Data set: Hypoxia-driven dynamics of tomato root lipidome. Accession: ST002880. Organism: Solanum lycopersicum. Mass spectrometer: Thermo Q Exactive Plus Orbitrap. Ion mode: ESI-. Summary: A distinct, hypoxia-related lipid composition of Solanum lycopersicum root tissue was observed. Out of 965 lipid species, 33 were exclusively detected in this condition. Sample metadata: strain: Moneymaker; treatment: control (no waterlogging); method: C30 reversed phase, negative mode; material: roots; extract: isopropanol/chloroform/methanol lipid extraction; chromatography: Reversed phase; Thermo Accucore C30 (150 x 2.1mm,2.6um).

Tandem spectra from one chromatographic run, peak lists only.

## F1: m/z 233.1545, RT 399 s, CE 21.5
[(233.1542,100.0) (69.0432,13.4) (69.0473,2.4) (163.0326,1.9) (83.0484,1.5) (159.0648,1.1) (205.0427,0.9) (139.9648,0.7) (101.9934,0.7) (103.9947,0.6) (99.0074,0.6) (102.0009,0.6)]

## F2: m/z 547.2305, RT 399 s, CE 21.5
[(158.9745,100.0) (115.9194,40.1) (100.9321,17.2) (335.3155,2.3) (243.0909,2.3) (422.5039,2.1)]

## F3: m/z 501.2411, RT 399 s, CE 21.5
[(112.9842,100.0) (163.0328,11.3) (68.9942,9.7) (483.3481,5.1) (415.2112,4.8)]

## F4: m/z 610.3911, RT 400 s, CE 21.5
[(355.1583,100.0) (163.0322,6.4) (116.9275,2.6) (158.9745,2.3)]

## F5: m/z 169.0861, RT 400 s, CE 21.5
[(125.0959,100.0) (169.0862,45.6) (70.0067,36.2) (125.0596,15.9) (71.0487,6.8) (90.1043,4.3) (55.0407,3.9) (97.0641,3.8)]

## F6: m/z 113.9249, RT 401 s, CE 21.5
[(113.9249,100.0) (68.9943,32.8) (69.9976,31.6) (97.9299,9.8) (93.9041,0.8)]

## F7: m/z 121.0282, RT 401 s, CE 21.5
[(121.0282,100.0) (94.0282,2.7) (68.0943,1.7)]

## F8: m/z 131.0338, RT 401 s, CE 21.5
[(113.9249,100.0) (87.0436,29.6) (99.9242,26.6) (131.0331,16.6) (71.0326,15.5) (85.0644,14.1) (98.9378,7.1) (71.0366,5.5) (125.0522,3.7) (82.0032,3.2)]

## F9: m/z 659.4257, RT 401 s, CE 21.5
[(163.0326,100.0) (158.9742,9.9) (115.9194,4.3) (112.9845,3.6)]

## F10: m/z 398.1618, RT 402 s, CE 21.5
[(353.1639,100.0) (97.9299,73.9) (142.9279,44.6) (113.9249,43.9) (98.9375,21.8) (163.0320,14.1) (164.0349,11.5) (112.0678,10.0) (232.8951,9.0) (52.9925,8.4)]

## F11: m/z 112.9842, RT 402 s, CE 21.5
[(68.9943,100.0) (112.9842,10.2)]

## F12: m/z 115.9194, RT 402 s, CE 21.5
[(115.9194,100.0) (99.9243,11.6)]
